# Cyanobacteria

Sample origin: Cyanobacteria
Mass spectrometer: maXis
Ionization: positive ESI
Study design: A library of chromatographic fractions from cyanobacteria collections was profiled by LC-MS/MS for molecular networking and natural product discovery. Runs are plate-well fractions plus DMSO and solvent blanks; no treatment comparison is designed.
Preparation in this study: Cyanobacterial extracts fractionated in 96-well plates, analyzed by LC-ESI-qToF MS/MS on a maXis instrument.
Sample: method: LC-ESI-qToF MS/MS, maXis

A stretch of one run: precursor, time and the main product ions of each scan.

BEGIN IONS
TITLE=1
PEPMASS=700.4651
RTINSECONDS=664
104.036 12
158.963 39
226.951 71
256.131 15
271.078 15
274.144 17
280.914 11
289.911 11
292.158 24
294.931 14
302.132 16
313.306 12
315.247 10
320.150 19
362.928 29
430.911 59
472.262 10
498.903 17
534.371 11
640.450 12
697.123 11
700.472 100
END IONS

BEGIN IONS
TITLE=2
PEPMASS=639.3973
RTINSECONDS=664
158.964 37
209.089 45
226.950 67
227.950 40
243.935 34
268.959 35
271.150 39
282.323 36
283.261 62
284.273 67
311.295 100
312.289 35
357.167 38
437.192 41
501.020 36
520.622 46
525.798 37
540.230 45
569.307 37
590.608 35
634.910 36
637.384 60
END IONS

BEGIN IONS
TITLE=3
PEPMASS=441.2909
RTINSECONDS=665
166.082 3
183.102 3
185.043 3
217.225 3
242.287 4
268.209 3
271.177 4
275.110 3
307.029 3
315.163 6
371.161 3
379.005 3
383.232 3
396.154 3
416.906 3
420.310 3
438.242 14
438.502 100
438.923 4
439.237 7
439.430 3
439.506 80
END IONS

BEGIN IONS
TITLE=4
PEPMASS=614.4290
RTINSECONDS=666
120.993 9
158.966 13
173.087 10
184.891 9
239.082 11
242.929 9
279.918 10
283.262 14
355.187 9
390.189 18
401.719 9
408.975 12
428.243 9
502.315 11
503.050 9
503.315 12
573.353 9
611.344 9
611.441 12
611.929 9
612.415 14
614.438 100
END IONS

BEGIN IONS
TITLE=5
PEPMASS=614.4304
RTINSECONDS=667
219.124 6
226.947 5
265.965 6
325.057 6
348.769 5
357.351 6
373.908 6
390.191 11
446.244 5
471.268 5
502.308 34
503.326 11
508.541 5
514.442 5
540.573 5
610.684 5
611.589 5
611.922 5
612.346 7
612.423 6
612.475 7
614.438 100
END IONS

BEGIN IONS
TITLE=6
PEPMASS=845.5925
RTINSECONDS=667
187.005 9
208.158 10
226.952 20
228.957 9
279.082 23
294.945 9
327.224 9
399.233 10
426.933 10
441.289 11
447.915 9
674.468 13
735.481 9
785.579 29
786.597 14
787.613 9
810.496 10
842.636 18
843.510 9
843.574 13
843.652 15
845.601 100
END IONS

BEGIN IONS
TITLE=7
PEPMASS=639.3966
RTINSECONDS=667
129.993 7
144.905 6
158.963 9
226.953 9
228.954 6
243.121 7
243.944 7
259.115 6
284.268 7
375.931 6
432.917 7
434.289 6
469.925 6
520.575 8
520.618 6
551.805 6
565.612 7
570.312 7
579.896 9
637.388 17
637.520 9
639.405 100
END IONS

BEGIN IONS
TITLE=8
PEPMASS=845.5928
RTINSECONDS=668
129.985 7
158.963 9
207.103 7
226.956 28
227.199 7
235.093 8
261.080 9
265.936 7
279.086 13
294.955 7
297.101 12
298.982 7
317.176 7
413.235 7
572.922 7
608.884 10
673.462 8
711.830 10
775.449 7
785.586 9
843.515 7
845.603 100
END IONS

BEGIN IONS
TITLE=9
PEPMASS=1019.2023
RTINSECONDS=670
158.958 10
189.968 9
226.954 54
243.944 10
265.966 15
294.944 10
367.968 11
379.923 9
405.956 11
430.923 13
455.327 9
473.121 10
498.896 9
515.895 9
536.571 12
538.591 15
582.869 9
720.877 10
776.444 9
881.804 10
915.334 10
1019.215 100
END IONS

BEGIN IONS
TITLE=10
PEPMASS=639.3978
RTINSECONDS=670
109.084 36
158.966 38
226.953 64
228.952 32
263.201 37
276.132 35
281.934 36
283.145 36
283.265 71
300.968 36
311.297 59
363.929 53
364.214 41
436.957 34
437.765 32
470.048 36
558.358 35
576.028 42
602.427 32
636.936 40
637.397 100
637.541 60
END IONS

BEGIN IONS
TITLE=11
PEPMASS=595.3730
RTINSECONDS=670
121.079 10
158.964 10
226.953 21
252.878 10
253.246 10
268.297 18
292.232 13
349.187 10
352.183 10
352.363 11
362.923 13
470.251 12
497.280 100
497.421 10
498.283 24
499.293 21
525.295 17
553.348 12
557.864 11
563.340 11
579.491 13
592.390 12
END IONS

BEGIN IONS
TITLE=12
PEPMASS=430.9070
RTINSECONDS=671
90.977 5
127.149 5
129.987 6
156.987 7
158.962 21
169.045 7
193.050 7
197.970 5
206.969 5
226.952 100
226.999 5
227.031 5
257.063 6
259.090 7
294.939 9
311.295 9
336.189 5
387.993 7
415.252 5
428.202 6
428.267 5
429.318 16
END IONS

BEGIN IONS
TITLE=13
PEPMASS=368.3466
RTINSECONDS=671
181.045 8
184.896 5
187.058 5
201.008 4
231.022 5
282.274 6
282.315 100
283.321 10
288.994 5
298.303 4
299.099 5
308.332 10
309.347 6
324.326 5
326.342 37
326.401 5
327.344 11
351.350 4
366.149 6
366.370 4
368.352 63
END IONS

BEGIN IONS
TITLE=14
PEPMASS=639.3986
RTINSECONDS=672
141.053 6
158.965 6
185.081 6
203.068 6
214.119 6
226.950 12
230.977 7
283.261 7
311.292 9
364.958 7
369.271 6
427.264 6
436.957 6
507.139 6
511.239 6
515.930 6
553.824 6
569.318 7
570.312 10
637.351 6
637.522 8
639.408 100
END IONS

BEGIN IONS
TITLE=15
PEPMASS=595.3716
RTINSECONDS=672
124.095 22
184.897 25
231.091 27
252.881 39
321.851 23
325.959 23
326.355 21
329.125 24
362.934 28
419.218 21
497.278 100
498.283 72
518.795 22
525.284 45
549.136 22
550.587 27
553.339 41
591.868 22
592.382 23
592.454 24
592.600 26
593.515 28
END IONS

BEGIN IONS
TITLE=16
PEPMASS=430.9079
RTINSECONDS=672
90.983 3
113.098 2
127.149 3
149.025 4
157.027 3
158.967 10
187.049 2
226.952 100
237.166 3
294.940 6
296.934 2
307.200 2
311.300 7
320.865 5
362.936 2
363.154 2
375.349 2
415.257 3
428.385 4
429.177 5
429.222 4
429.322 10
END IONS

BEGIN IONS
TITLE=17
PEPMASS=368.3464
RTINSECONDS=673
116.111 9
172.993 10
174.065 7
184.883 8
185.043 9
202.917 10
226.147 7
233.907 7
282.315 100
283.321 24
283.971 8
298.322 9
301.133 6
308.326 20
320.880 7
326.343 43
327.349 26
366.118 9
366.164 9
END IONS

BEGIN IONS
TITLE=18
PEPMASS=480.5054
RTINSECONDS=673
128.957 22
142.166 18
227.202 14
230.245 16
243.946 20
256.263 54
267.099 13
270.028 13
289.173 16
291.255 16
312.086 16
340.343 14
397.240 18
441.297 100
442.303 27
463.237 15
464.703 17
465.489 16
475.547 14
477.362 19
477.750 20
478.281 29
END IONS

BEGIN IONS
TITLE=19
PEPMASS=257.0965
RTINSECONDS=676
127.119 12
172.112 6
201.104 9
213.141 8
239.154 6
255.197 7
257.099 100
END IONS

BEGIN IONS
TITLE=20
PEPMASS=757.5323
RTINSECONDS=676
177.095 50
197.972 35
201.965 50
226.949 92
243.936 34
265.963 58
338.290 39
352.807 34
377.407 38
385.242 34
399.222 40
402.953 39
405.839 42
405.971 35
420.282 37
453.955 38
486.919 40
554.922 35
627.277 34
637.286 36
754.851 37
755.470 100
END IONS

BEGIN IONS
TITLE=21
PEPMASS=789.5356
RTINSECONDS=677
135.002 22
158.965 47
226.953 82
233.081 70
242.927 31
251.089 27
251.124 24
254.964 26
261.075 37
279.087 100
297.100 53
389.853 23
430.907 25
448.913 24
515.885 28
617.398 29
677.410 24
719.616 25
729.527 24
730.548 35
786.585 30
787.588 31
END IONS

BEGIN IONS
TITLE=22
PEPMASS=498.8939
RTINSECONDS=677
112.049 9
158.963 23
175.961 9
226.951 100
227.958 8
228.063 8
232.819 8
255.289 8
289.075 8
294.940 11
296.986 9
320.862 14
339.206 8
362.930 19
429.170 8
455.314 28
456.324 14
463.768 8
495.571 17
497.241 10
497.292 11
497.346 19
END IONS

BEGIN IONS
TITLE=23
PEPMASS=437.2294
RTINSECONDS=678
149.028 48
150.121 38
158.965 40
162.993 41
184.889 38
222.121 38
229.958 47
232.983 37
239.957 46
287.082 44
291.095 36
299.184 52
315.158 40
371.162 59
372.163 40
372.979 36
395.207 47
399.198 36
434.197 38
434.291 100
435.187 44
435.249 62
END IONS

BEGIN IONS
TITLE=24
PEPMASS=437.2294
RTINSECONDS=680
120.071 5
184.889 4
216.252 4
226.949 4
242.275 5
252.874 4
270.328 7
285.086 4
301.132 4
315.160 5
320.862 3
326.922 5
341.096 4
367.284 6
371.162 8
371.215 4
372.159 4
434.282 8
435.219 4
435.313 5
437.236 100
END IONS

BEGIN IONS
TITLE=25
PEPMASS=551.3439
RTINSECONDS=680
122.098 51
130.160 54
150.126 40
151.140 39
153.165 38
226.951 100
238.928 41
254.283 81
256.256 46
298.349 48
326.314 39
387.009 44
400.339 38
465.252 44
479.282 41
481.259 96
482.265 52
508.545 47
534.558 42
535.564 46
549.293 42
549.615 38
END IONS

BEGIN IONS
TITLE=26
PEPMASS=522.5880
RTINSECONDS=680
133.084 7
158.960 7
178.111 9
184.890 10
228.791 8
254.289 7
261.134 8
270.321 14
320.859 16
330.838 7
388.842 8
430.919 7
455.280 7
480.514 100
481.517 29
488.356 9
493.569 7
519.319 11
519.832 11
520.344 9
520.640 8
522.593 78
END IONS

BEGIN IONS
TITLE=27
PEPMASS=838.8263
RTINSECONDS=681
158.964 15
160.044 8
160.969 8
173.078 11
211.161 10
226.953 100
265.964 9
297.250 8
362.927 13
364.882 9
379.909 13
404.281 9
430.915 16
460.253 9
474.195 9
498.900 15
499.891 12
511.806 12
566.890 17
634.884 15
702.864 25
771.487 10
END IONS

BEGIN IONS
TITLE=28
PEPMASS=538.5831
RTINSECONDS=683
122.099 5
200.095 4
226.952 5
227.145 5
242.247 4
265.964 8
269.315 4
282.314 31
283.318 16
284.296 18
284.324 4
285.301 6
286.311 6
388.840 5
469.332 5
492.558 4
495.849 4
498.249 4
520.582 11
521.584 4
533.020 4
536.575 100
END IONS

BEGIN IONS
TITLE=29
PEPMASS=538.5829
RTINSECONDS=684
226.953 10
265.965 5
268.293 3
282.314 15
283.317 4
284.294 10
286.311 3
287.312 2
336.808 2
336.917 2
371.167 2
469.327 3
492.553 3
495.538 3
507.318 2
520.573 2
521.580 2
535.318 5
535.543 2
536.267 2
536.573 53
538.589 100
END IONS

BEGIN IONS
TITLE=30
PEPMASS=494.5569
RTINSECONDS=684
90.980 6
149.018 6
158.962 9
216.826 8
226.953 40
270.318 11
271.304 6
285.025 6
340.357 6
340.867 6
357.140 6
362.927 13
448.314 6
448.951 6
453.788 7
455.315 12
456.316 8
463.776 6
464.183 6
491.291 6
492.278 7
494.563 100
END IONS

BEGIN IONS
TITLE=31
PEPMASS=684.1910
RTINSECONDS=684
147.066 54
207.032 32
221.080 89
225.043 44
226.950 66
239.091 33
266.994 40
282.051 36
285.006 73
341.016 100
343.014 40
355.066 74
356.073 39
359.023 72
360.036 49
402.976 40
429.083 87
430.089 94
431.082 38
445.116 33
597.331 38
681.398 37
END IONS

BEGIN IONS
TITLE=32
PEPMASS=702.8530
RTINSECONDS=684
158.966 26
160.969 13
164.146 11
226.951 87
227.952 15
294.941 13
362.926 37
379.931 12
401.934 13
430.912 100
431.915 17
480.271 15
498.901 17
535.333 11
566.889 25
591.383 40
592.385 21
605.393 11
640.423 11
698.993 24
699.511 18
701.202 13
END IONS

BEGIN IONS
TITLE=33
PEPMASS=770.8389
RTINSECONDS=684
158.966 22
226.950 100
228.953 11
249.197 14
297.987 12
362.924 24
393.207 13
430.912 23
431.874 12
431.916 17
438.804 13
469.909 20
498.901 36
566.883 28
591.391 13
693.554 12
701.380 18
702.862 24
703.501 18
704.519 17
724.720 14
735.480 15
END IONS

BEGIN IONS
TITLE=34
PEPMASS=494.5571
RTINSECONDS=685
157.146 19
158.968 24
172.859 18
226.951 100
242.291 25
270.314 28
284.831 18
289.183 19
294.945 20
308.188 18
357.139 22
385.187 20
397.823 20
410.182 21
429.192 25
430.916 19
437.243 26
439.234 19
455.359 24
456.314 23
491.373 23
492.341 19
END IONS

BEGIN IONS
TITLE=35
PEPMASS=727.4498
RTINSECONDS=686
175.112 8
200.968 7
226.954 21
252.270 9
252.876 14
328.356 8
406.307 8
418.802 8
456.821 9
470.332 12
501.302 8
507.281 8
521.050 9
560.922 8
657.362 9
685.439 10
687.447 12
723.570 8
723.607 8
725.172 8
725.465 8
727.460 100
END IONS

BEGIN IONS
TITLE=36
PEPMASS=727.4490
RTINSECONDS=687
181.050 6
204.089 7
226.953 11
235.056 7
243.938 7
252.884 7
301.219 9
311.253 8
321.866 7
397.319 7
431.105 7
492.981 7
524.854 10
563.201 7
570.883 7
685.441 13
686.430 8
699.022 7
723.490 11
725.429 10
725.466 7
727.459 100
END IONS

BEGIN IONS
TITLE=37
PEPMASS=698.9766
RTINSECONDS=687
150.131 17
158.963 30
177.116 14
226.953 100
282.287 20
283.294 26
311.295 31
362.921 41
430.913 71
479.247 20
492.900 18
498.904 25
558.953 13
566.885 29
567.897 18
589.415 14
591.392 22
634.879 19
696.622 13
696.656 26
697.405 23
697.437 14
END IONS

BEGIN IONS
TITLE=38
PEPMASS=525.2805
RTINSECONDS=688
184.887 7
189.022 5
228.244 5
230.066 5
254.285 7
256.264 8
265.962 5
270.315 5
282.317 5
299.353 6
335.061 5
388.869 9
391.036 5
455.308 7
468.249 5
477.523 6
480.513 37
481.516 17
482.533 5
522.594 52
523.600 23
525.287 100
END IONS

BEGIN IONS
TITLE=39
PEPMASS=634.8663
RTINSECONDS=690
98.035 10
133.087 9
158.963 29
189.099 13
226.951 94
257.101 9
266.964 9
294.938 12
296.944 10
349.059 10
362.926 86
379.939 13
401.929 10
430.912 100
498.899 34
499.892 13
569.306 13
617.422 18
631.435 13
632.395 12
632.601 12
633.109 11
END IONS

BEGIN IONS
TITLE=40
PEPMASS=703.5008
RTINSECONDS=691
158.965 18
226.949 73
271.078 10
292.241 8
294.940 15
362.923 34
430.912 85
461.247 9
479.258 28
498.902 19
517.306 12
566.895 16
591.386 100
592.391 24
593.385 24
633.427 10
647.465 11
699.417 8
699.500 23
699.563 10
700.743 9
701.387 12
END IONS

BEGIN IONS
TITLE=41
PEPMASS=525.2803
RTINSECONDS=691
108.082 12
179.010 7
256.961 5
261.160 6
270.279 6
270.314 6
282.313 6
292.938 6
320.856 10
379.331 6
455.316 8
456.221 6
456.829 6
480.515 50
481.511 11
482.512 6
483.526 6
522.598 44
523.275 13
523.316 12
523.599 40
525.288 100
END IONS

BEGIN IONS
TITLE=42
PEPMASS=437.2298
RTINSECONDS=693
121.028 5
168.076 9
213.112 8
239.147 6
252.876 10
286.316 5
301.143 7
301.907 7
307.116 6
325.754 10
355.071 6
371.167 7
371.810 6
373.135 6
387.789 8
394.267 6
423.990 6
434.283 23
434.708 6
435.225 7
435.295 6
437.233 100
END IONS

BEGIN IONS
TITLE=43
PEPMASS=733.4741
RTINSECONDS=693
187.076 23
207.103 37
226.950 100
235.105 27
265.967 23
279.082 27
279.153 26
325.172 28
362.927 34
430.912 67
446.814 26
460.918 23
498.896 34
561.345 23
566.893 30
663.451 30
673.466 42
674.445 22
675.477 29
698.499 39
699.017 23
731.420 34
END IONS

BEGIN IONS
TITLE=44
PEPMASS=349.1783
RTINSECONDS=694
122.094 4
129.987 4
183.050 4
205.759 4
205.916 4
208.839 4
214.972 3
215.951 4
216.923 4
245.117 3
253.159 3
281.137 3
283.029 6
346.327 4
347.128 3
347.168 11
349.183 100
END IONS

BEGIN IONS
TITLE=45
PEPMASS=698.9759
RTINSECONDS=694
158.962 19
163.082 18
226.952 100
253.070 28
300.290 20
309.132 24
311.288 16
362.928 25
427.287 19
430.913 99
431.911 19
479.257 16
495.330 16
551.398 16
566.887 43
591.383 66
592.396 33
696.406 18
696.633 21
697.202 16
697.421 17
698.983 61
END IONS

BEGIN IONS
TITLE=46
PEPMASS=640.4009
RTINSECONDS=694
177.116 17
199.127 17
226.955 30
230.933 17
252.887 17
266.968 18
283.260 30
311.300 24
362.922 18
425.294 17
500.352 17
503.411 17
505.843 17
545.498 21
569.312 36
636.938 22
637.386 26
637.447 28
638.467 29
638.526 24
638.688 26
640.410 100
END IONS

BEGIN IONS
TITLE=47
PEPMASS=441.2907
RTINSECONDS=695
129.994 9
173.121 11
184.053 9
214.252 8
240.944 9
253.875 8
311.291 8
347.098 9
353.228 8
371.163 8
372.162 8
375.253 7
391.194 7
437.225 7
438.246 10
438.320 5
438.505 15
439.241 10
439.336 9
439.502 5
441.295 100
END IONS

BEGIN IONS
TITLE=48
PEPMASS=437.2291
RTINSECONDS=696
184.894 63
216.923 100
219.071 71
252.875 56
283.180 63
286.307 60
300.083 78
301.098 63
349.189 78
371.157 87
372.159 73
372.185 83
395.235 59
433.269 70
434.205 65
434.296 86
435.172 79
435.222 84
435.310 56
END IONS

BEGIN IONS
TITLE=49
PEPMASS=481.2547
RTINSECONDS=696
111.117 15
185.086 19
226.954 26
228.237 26
242.284 19
243.938 19
256.260 40
257.101 16
284.296 14
321.168 20
348.052 15
354.988 16
423.187 15
435.210 14
439.284 16
441.296 100
447.413 14
453.818 20
478.267 15
478.367 16
479.203 21
479.263 19
END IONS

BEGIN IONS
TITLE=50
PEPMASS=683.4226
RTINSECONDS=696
149.045 11
150.126 11
151.057 8
158.965 10
186.992 8
207.034 7
215.127 9
226.951 19
239.094 8
253.065 11
270.975 8
271.087 8
341.021 17
342.014 10
355.068 9
359.029 10
429.089 11
613.342 9
615.315 8
681.381 8
681.510 8
683.430 100
END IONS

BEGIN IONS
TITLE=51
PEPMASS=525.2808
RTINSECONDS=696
111.077 8
182.090 7
240.275 7
270.314 11
323.169 7
439.167 7
443.377 8
455.310 10
457.322 7
457.361 8
480.500 20
481.514 7
485.374 8
506.568 7
520.254 9
522.596 30
522.663 8
523.332 9
523.364 7
523.509 8
523.594 26
525.286 100
END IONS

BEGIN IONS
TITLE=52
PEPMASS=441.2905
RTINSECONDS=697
173.082 3
175.033 3
208.138 3
214.270 3
243.283 4
274.128 4
275.114 3
315.159 5
325.061 4
356.160 4
358.255 3
373.101 3
373.186 4
377.063 3
379.203 3
414.994 3
438.235 14
438.505 12
439.244 9
439.443 3
439.505 7
441.297 100
END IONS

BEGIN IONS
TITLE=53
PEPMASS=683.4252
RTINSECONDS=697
150.129 12
207.069 8
221.084 12
226.954 20
235.071 8
253.069 11
257.095 8
285.012 6
301.216 7
309.128 7
311.931 7
341.020 13
356.076 15
362.935 11
381.050 7
429.094 7
445.337 6
598.378 6
651.435 7
663.466 7
679.472 6
683.435 100
END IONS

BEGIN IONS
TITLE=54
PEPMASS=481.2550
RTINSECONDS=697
115.075 32
159.963 23
173.079 26
226.952 21
238.252 27
243.941 24
254.275 24
256.269 21
266.091 27
292.234 25
333.944 26
343.213 36
359.212 23
412.165 26
435.210 24
441.296 100
442.296 46
461.269 29
478.194 32
478.289 23
479.254 27
479.369 24
END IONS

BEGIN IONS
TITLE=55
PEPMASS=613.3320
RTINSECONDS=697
122.099 8
152.103 8
158.960 8
175.950 8
206.099 8
225.017 7
226.950 17
270.980 7
309.276 8
321.854 7
331.258 9
379.919 11
392.940 8
447.907 7
492.540 8
547.373 8
570.465 8
592.918 7
610.365 13
611.340 18
611.639 7
613.340 100
END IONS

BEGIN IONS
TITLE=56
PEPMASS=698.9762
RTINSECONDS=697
135.004 10
226.951 100
235.948 9
295.181 9
310.295 10
311.293 20
312.290 16
312.317 9
362.924 29
413.071 9
430.915 54
493.141 9
498.902 18
566.887 25
591.385 25
664.448 10
696.026 14
696.485 11
696.656 24
697.407 37
697.450 9
698.979 40
END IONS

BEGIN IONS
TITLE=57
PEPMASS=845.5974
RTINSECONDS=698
158.969 29
226.952 100
227.956 27
233.077 22
261.079 24
279.085 34
297.097 41
337.860 25
362.926 67
430.919 24
525.984 21
537.911 27
582.850 22
643.108 25
643.887 23
673.473 29
730.490 22
785.607 40
786.596 37
843.516 28
843.601 23
844.094 33
END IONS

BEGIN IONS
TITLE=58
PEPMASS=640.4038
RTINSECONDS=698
108.081 13
122.097 10
158.961 15
226.957 25
251.214 11
265.966 14
267.276 11
283.263 12
379.930 12
407.136 13
506.849 13
553.296 15
554.312 11
568.382 9
569.314 12
570.318 15
593.294 10
638.441 13
638.593 10
638.666 10
638.706 18
640.411 100
END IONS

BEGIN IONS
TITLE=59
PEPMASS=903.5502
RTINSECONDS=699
158.963 13
200.954 7
207.104 7
226.954 100
283.269 8
289.137 9
302.175 7
341.031 7
362.930 23
379.906 8
430.912 15
491.924 9
498.900 16
520.229 7
550.911 7
566.892 10
634.876 16
702.860 9
722.476 7
770.855 12
787.819 7
838.851 15
END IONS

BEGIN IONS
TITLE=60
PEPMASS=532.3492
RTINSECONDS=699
172.065 24
209.036 23
225.968 23
226.952 100
284.296 42
357.244 23
362.934 36
363.165 49
363.944 24
413.858 33
455.306 24
459.306 24
471.796 25
490.005 24
528.726 24
529.311 86
529.552 43
529.810 35
530.282 30
530.320 34
530.386 45
530.531 60
END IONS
